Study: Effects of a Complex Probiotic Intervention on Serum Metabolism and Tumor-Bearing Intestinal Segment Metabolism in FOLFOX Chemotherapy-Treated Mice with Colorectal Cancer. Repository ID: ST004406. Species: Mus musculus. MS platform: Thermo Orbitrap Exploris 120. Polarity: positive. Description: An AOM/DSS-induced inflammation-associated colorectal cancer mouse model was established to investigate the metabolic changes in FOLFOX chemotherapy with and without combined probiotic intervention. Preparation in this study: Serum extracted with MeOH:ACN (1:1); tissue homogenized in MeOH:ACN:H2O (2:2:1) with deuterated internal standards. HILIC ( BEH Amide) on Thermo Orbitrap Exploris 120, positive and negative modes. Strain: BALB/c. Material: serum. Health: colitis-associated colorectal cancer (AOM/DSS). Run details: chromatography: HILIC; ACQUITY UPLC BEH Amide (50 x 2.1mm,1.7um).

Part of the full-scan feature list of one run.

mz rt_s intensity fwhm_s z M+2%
248.113 229 2.4e6 2 - -
216.063 229 8.1e5 3 - -
133.061 229 5.9e5 14 - -
225.207 229 4.3e5 101 - -
176.092 229 3.2e5 3 - -
238.045 229 3.1e5 3 - -
260.027 229 2.4e5 3 - -
151.048 229 2.4e5 6 - -
430.162 229 2.3e5 15 1 -
172.083 229 2.1e5 3 - -
477.170 229 1.4e5 4 - -
188.035 229 1.2e5 8 - -
402.099 229 9.2e4 19 - -
139.062 229 9.0e4 51 - -
211.144 229 7.9e4 4 - -
253.015 229 7.5e4 5 - -
191.082 229 7.2e4 21 - -
423.162 229 5.8e4 4 - -
457.162 229 5.7e4 11 - -
359.125 230 4.6e5 19 - -
332.171 230 4.1e5 3 - -
365.106 230 1.6e5 5 - -
147.083 230 1.4e5 6 - -
459.288 230 1.2e5 4 2 -
215.139 230 1.1e5 4 - -
141.077 230 1.1e5 20 - -
171.089 230 6.9e4 7 - -
288.144 231 3.9e5 3 - -
113.071 231 2.7e5 9 - -
288.088 231 1.2e5 19 - -
388.118 231 1.0e5 6 - -
181.058 231 8.3e4 6 - -
265.116 231 7.6e4 16 - -
116.082 231 7.0e4 13 - -
305.045 231 5.7e4 11 - -
220.067 231 5.6e5 8 - -
98.071 231 1.2e5 56 - -
236.041 231 9.8e4 8 - -
158.093 231 7.0e4 14 - -
288.228 231 6.7e4 5 - -
417.145 231 5.8e4 4 - -
214.059 232 1.7e6 6 1 7
115.087 232 1.8e5 15 - -
177.100 232 9.3e4 6 - -
155.043 232 8.4e4 12 - -
189.135 232 6.7e4 19 - -
199.082 232 6.6e4 8 - -
141.066 232 6.3e4 93 - -
373.181 232 6.0e4 5 - -
148.061 233 2.9e6 5 1 1
175.072 233 2.4e6 4 1 -
136.064 233 4.3e5 4 - -
357.213 233 3.7e5 5 1 -
383.204 233 2.8e5 6 1 -
89.055 233 2.5e5 5 - -
133.097 233 2.1e5 20 - -
375.099 233 1.7e5 16 - -
229.130 233 1.6e5 8 - -
198.038 233 1.5e5 5 - -
220.020 233 1.3e5 5 - -
107.065 233 1.3e5 5 - -
192.025 233 1.2e5 5 - -
153.071 233 9.0e4 3 - -
446.136 233 7.8e4 11 - -
276.144 234 2.4e6 3 - -
203.139 234 9.7e5 11 1 -
309.129 234 3.9e5 6 - -
225.121 234 2.2e5 9 - -
140.118 234 1.4e5 79 - -
331.111 234 1.2e5 4 - -
138.974 234 1.1e5 9 - -
134.081 234 8.8e4 6 - -
334.186 235 3.8e5 3 - -
218.125 235 2.6e5 3 - -
137.108 235 1.1e5 20 - -
197.140 235 9.0e4 18 - -
156.102 235 7.7e5 4 - -
176.067 235 3.7e5 3 - -
91.050 235 1.0e5 20 - -
184.073 237 9.1e5 3 - -
256.095 237 7.3e5 5 1 -
278.077 237 4.3e5 4 - -
266.160 237 2.4e5 3 - -
294.051 237 1.5e5 4 - -
220.118 237 1.1e5 3 - -
260.172 238 1.5e5 6 - -
266.173 238 1.1e5 19 - -
306.155 239 5.0e5 3 - -
219.098 239 2.8e5 6 - -
157.083 239 1.2e5 18 - -
468.294 240 9.4e4 4 - -
245.114 240 2.2e5 3 - -
121.069 240 9.2e4 5 - -
212.103 240 5.6e4 3 - -
261.145 241 1.7e6 3 - -
213.124 241 4.5e5 7 1 -
314.124 241 2.3e5 5 - -
250.178 241 1.7e5 20 - -
308.091 241 9.8e4 3 - -
252.157 241 6.0e4 18 - -
246.145 242 4.4e5 3 - -
286.140 242 1.7e5 4 - -
301.141 242 1.1e5 19 - -
246.156 242 8.1e4 5 - -
316.188 242 6.4e4 19 - -
248.113 242 5.4e4 10 - -
207.098 243 3.0e5 7 - -
281.049 243 1.5e5 19 - -
144.928 243 1.2e5 20 - -
140.093 243 6.2e4 9 - -
349.166 243 5.9e4 19 - -
227.114 244 6.6e5 4 - -
189.160 244 2.6e5 38 1 -
210.087 244 6.9e4 3 - -
262.982 244 6.3e4 18 - -
122.081 245 5.3e5 20 1 -
429.211 245 8.6e4 19 - -
174.099 245 8.1e4 7 - -
245.125 245 7.1e4 4 - -
253.203 245 5.9e4 10 - -
289.072 245 5.8e4 19 - -
156.077 245 2.2e6 16 - -
229.119 245 1.7e6 4 1 -
174.135 245 2.8e5 3 - -
110.071 245 1.8e5 18 - -
275.135 245 1.1e5 3 - -
231.098 246 2.1e5 3 - -
205.082 247 1.1e6 5 - -
249.108 247 2.2e5 9 - -
332.157 247 2.0e5 3 - -
295.096 247 1.9e5 6 - -
188.055 247 1.1e5 5 - -
133.061 248 6.0e5 6 - -
276.196 248 4.9e5 6 1 -
137.983 248 4.0e5 2 - -
310.176 248 3.8e5 5 1 -
134.045 248 2.8e5 5 - -
338.342 248 1.6e5 6 1 -
257.933 248 1.6e5 3 - -
220.916 248 1.4e5 4 - -
215.082 248 1.3e5 7 - -
191.066 248 1.3e5 5 - -
240.906 248 9.7e4 4 - -
88.039 248 8.9e4 8 - -
218.975 248 7.7e4 5 - -
340.865 248 6.9e4 5 - -
234.185 248 6.1e4 5 - -
128.071 249 2.0e6 28 1 -
333.141 249 2.0e6 3 1 -
144.982 249 5.9e5 57 1 47
158.913 249 1.9e5 5 - -
87.055 249 1.6e5 57 - -
226.180 249 1.5e5 92 - -
212.165 249 7.4e4 88 - -
294.836 249 6.2e4 5 - -
226.084 249 7.0e5 6 1 -
262.888 249 5.8e5 5 - -
144.066 249 3.0e5 41 - -
278.862 249 2.8e5 5 - -
382.837 249 2.8e5 5 - -
213.066 249 2.6e5 44 1 -
288.253 249 2.6e5 5 1 -
114.055 249 2.6e5 30 - -
398.812 249 2.4e5 5 - -
293.098 249 2.3e5 4 - -
262.103 249 2.1e5 4 - -
242.079 249 2.1e5 6 - -
164.046 249 1.9e5 5 - -
244.191 249 1.2e5 96 - -
518.761 249 1.0e5 5 - -
202.071 249 9.8e4 6 - -
502.787 249 8.2e4 5 - -
414.786 249 7.5e4 5 - -
407.229 249 6.3e4 48 - -
185.071 249 6.2e4 59 - -
230.175 249 6.0e4 49 - -
208.087 249 5.9e4 38 - -
256.094 249 5.6e4 5 - -
84.044 250 1.1e6 6 1 -
305.146 250 1.0e6 4 1 -
235.093 250 7.1e5 3 - -
309.129 250 5.6e5 4 1 -
132.066 250 2.8e5 8 - -
166.053 250 2.6e5 7 - -
298.101 250 2.0e5 5 - -
337.143 250 1.6e5 106 - -
336.088 250 1.5e5 4 - -
150.058 250 1.5e5 13 - -
166.086 250 1.4e5 108 - -
259.093 250 1.3e5 5 - -
300.844 250 1.3e5 5 - -
148.074 250 1.1e5 8 - -
175.072 250 1.0e5 9 - -
182.081 250 9.8e4 46 - -
496.340 250 9.6e4 6 - -
404.819 250 8.6e4 4 - -
213.087 250 8.4e4 3 - -
160.080 250 8.4e4 6 - -
155.046 250 7.4e4 31 - -
142.061 250 7.4e4 13 - -
288.119 250 7.0e4 3 - -
703.575 250 7.0e4 5 - -
408.180 250 6.7e4 82 - -
280.139 250 6.1e4 6 - -
177.106 251 2.4e5 5 - -
164.921 251 1.9e5 10 - -
365.174 251 1.8e5 8 - -
284.870 251 1.5e5 5 - -
285.120 251 6.8e4 9 - -
306.852 251 5.8e4 6 - -
420.794 251 5.6e4 5 - -
218.093 251 5.5e4 12 - -
180.895 252 1.3e5 15 - -
294.091 252 8.9e4 39 - -
163.050 252 7.6e4 56 - -
271.129 252 7.5e4 15 - -
211.192 252 6.6e4 46 - -
226.119 252 6.2e4 26 - -
365.203 252 5.9e4 8 - -
247.129 252 3.6e5 11 1 -
232.141 252 2.7e5 6 - -
174.135 252 2.4e5 10 - -
168.077 252 1.6e5 51 - -
232.151 252 7.8e4 5 - -
128.954 252 7.6e4 34 - -
233.113 253 2.1e5 3 - -
204.134 253 1.1e5 18 - -
347.151 253 6.1e4 35 - -
229.155 253 5.8e4 13 - -
203.139 254 4.3e5 11 1 -
180.088 254 2.5e5 3 - -
351.159 254 1.6e5 10 - -
188.176 254 1.0e5 69 - -
173.021 254 8.7e4 11 - -
111.067 254 5.3e4 49 - -
327.080 255 3.1e5 3 - -
174.099 255 1.1e5 13 - -
214.059 255 6.9e4 15 - -
212.043 256 1.5e5 4 - -
186.099 256 1.0e5 15 - -
349.166 256 6.7e4 36 - -
429.211 256 5.3e4 33 - -
143.082 256 9.4e4 83 - -
253.203 256 7.6e4 61 - -
266.160 257 3.6e5 5 - -
304.162 257 8.0e4 3 - -
597.786 259 1.5e5 5 2 -
272.172 260 5.9e4 6 - -
551.239 260 9.9e4 4 - -
156.949 262 8.8e4 31 - -
369.225 262 5.5e4 5 - -
140.093 263 4.5e5 20 1 -
198.135 263 8.4e4 5 - -
144.928 263 5.5e4 40 - -
158.104 264 8.7e4 18 - -
320.109 264 9.3e4 3 - -
277.103 265 5.7e4 8 - -
255.134 266 3.3e5 12 1 -
404.175 266 2.2e5 6 1 -
239.139 267 1.3e5 13 - -
332.193 267 7.5e4 8 - -
337.172 268 3.0e6 10 1 2
225.124 268 8.4e5 9 1 -
662.308 268 2.5e5 3 2 -
712.831 268 1.4e5 5 2 -
156.066 268 6.9e4 10 - -
239.187 268 6.5e4 49 - -
170.093 269 2.6e6 60 - -
295.150 269 3.4e5 13 1 -
156.068 269 1.8e5 10 - -
675.837 269 5.6e4 5 2 -
172.923 270 5.9e4 32 - -
171.096 272 2.1e5 54 - -
178.059 272 1.2e5 30 - -
187.144 272 6.8e4 8 - -
233.150 273 8.5e5 3 - -
740.358 273 1.5e5 3 2 -
142.086 273 5.5e4 70 - -
790.882 273 5.4e4 3 2 -
156.069 273 1.8e5 15 - -
156.069 273 1.6e5 15 - -
820.869 274 1.8e6 5 2 -
770.345 274 3.5e5 5 2 -
831.860 274 3.0e5 5 2 -
359.125 274 2.1e5 37 1 -
291.155 274 1.9e5 11 - -
861.385 274 1.8e5 3 2 -
219.134 274 1.0e5 9 - -
386.124 274 8.7e4 40 - -
842.850 274 7.6e4 5 2 -
263.160 274 6.7e4 26 - -
781.336 274 6.3e4 4 - -
840.347 274 5.9e4 3 - -
251.160 274 5.6e4 8 - -
205.118 275 1.6e5 16 - -
430.162 275 9.2e4 19 - -
402.098 275 7.5e4 38 - -
969.596 275 6.9e4 18 - -
272.124 275 5.7e4 41 - -
898.920 276 7.7e5 5 2 -
606.943 276 2.5e5 4 3 -
318.130 276 2.3e5 58 - -
848.395 276 1.9e5 5 2 -
599.615 276 1.6e5 5 3 -
1093.542 276 1.4e5 34 - -
375.099 276 1.3e5 37 - -
909.911 276 8.5e4 5 2 -
1096.289 276 6.4e4 37 - -
297.022 276 5.7e4 19 - -
1098.786 276 5.3e4 18 - -
977.244 277 1.2e5 3 2 -
288.088 277 6.5e4 41 - -
241.118 277 6.0e4 14 - -
304.162 278 7.7e5 9 1 -
262.051 278 4.1e5 7 - -
982.989 278 3.9e5 4 - -
982.739 278 3.4e5 4 2 -
1093.294 278 2.2e5 33 - -
281.049 278 2.1e5 19 - -
217.155 278 2.0e5 18 - -
982.488 278 1.9e5 4 1 -
977.494 278 1.5e5 4 - -
275.160 278 1.2e5 14 - -
988.485 278 1.2e5 3 - -
206.055 278 1.2e5 7 - -
1093.790 278 1.1e5 16 - -
239.002 278 8.9e4 25 - -
885.395 278 8.9e4 5 2 -
1095.167 278 8.6e4 21 1 -
170.129 278 6.2e4 112 - -
1093.666 279 1.4e5 28 1 89
1095.416 279 1.1e5 12 2 -
294.174 279 7.0e4 24 - -
1090.165 279 6.7e4 21 - -
1092.292 280 1.2e5 9 - -
247.165 280 9.4e4 16 - -
1090.292 280 8.7e4 29 - -
159.113 280 5.7e4 82 - -
1097.539 280 5.7e4 18 2 -
276.156 280 4.3e5 9 1 -
1092.545 280 1.8e5 33 - -
1092.419 280 1.7e5 12 1 55
1090.418 280 1.1e5 11 - -
1092.167 280 1.0e5 13 - -
1096.040 280 9.0e4 28 - -
266.173 280 8.7e4 43 - -
972.040 280 7.6e4 24 - -
1098.289 280 7.5e4 11 - -
1094.164 280 7.1e4 14 2 -
316.979 280 5.8e4 25 - -
1097.665 280 5.7e4 9 - -
221.150 281 8.1e5 13 1 -
293.171 281 2.8e5 15 - -
307.150 281 1.3e5 18 - -
1094.040 281 7.9e4 16 2 -
974.150 281 7.4e4 13 - -
1094.793 281 7.3e4 26 2 -
1091.915 281 6.9e4 11 - -
228.109 281 5.3e4 25 - -
1092.041 282 8.5e4 12 - -
241.031 282 7.2e4 26 - -
345.077 282 6.6e4 5 - -
1090.040 282 5.6e4 15 - -
156.070 283 2.6e5 13 - -
203.140 283 1.5e5 9 - -
370.074 283 6.7e4 18 - -
1098.540 283 5.4e4 31 - -
375.224 283 8.1e5 2 - -
111.075 283 1.0e5 35 - -
216.134 283 7.7e4 94 - -
183.149 283 5.4e4 13 - -
157.080 284 1.6e6 53 1 -
156.069 284 2.0e5 18 - -
427.095 284 1.6e5 21 - -
289.140 285 2.6e5 27 - -
204.147 285 1.0e5 17 - -
82.053 285 6.2e4 46 - -
969.706 285 6.2e4 15 - -
242.642 286 2.2e6 3 2 -
484.277 286 4.1e5 3 1 -
175.144 286 7.6e4 49 - -
110.071 287 1.7e6 54 - -
613.159 287 1.2e5 20 1 -
399.145 287 1.1e5 25 - -
203.163 287 5.6e4 10 - -
70.065 287 4.9e5 4 - -
157.074 287 2.6e5 53 - -
205.155 288 6.2e5 12 1 -
152.071 288 1.4e5 99 - -
95.060 288 1.1e5 65 - -
115.087 289 1.6e6 19 1 -
218.150 289 2.1e5 13 - -
124.087 289 1.4e5 62 - -
238.155 289 6.5e4 27 - -
145.097 289 6.0e4 75 - -
220.926 289 5.8e4 32 - -
172.108 289 5.6e4 18 - -
160.108 290 8.5e4 6 - -
200.023 290 6.9e4 63 - -
70.065 290 6.0e5 24 1 -
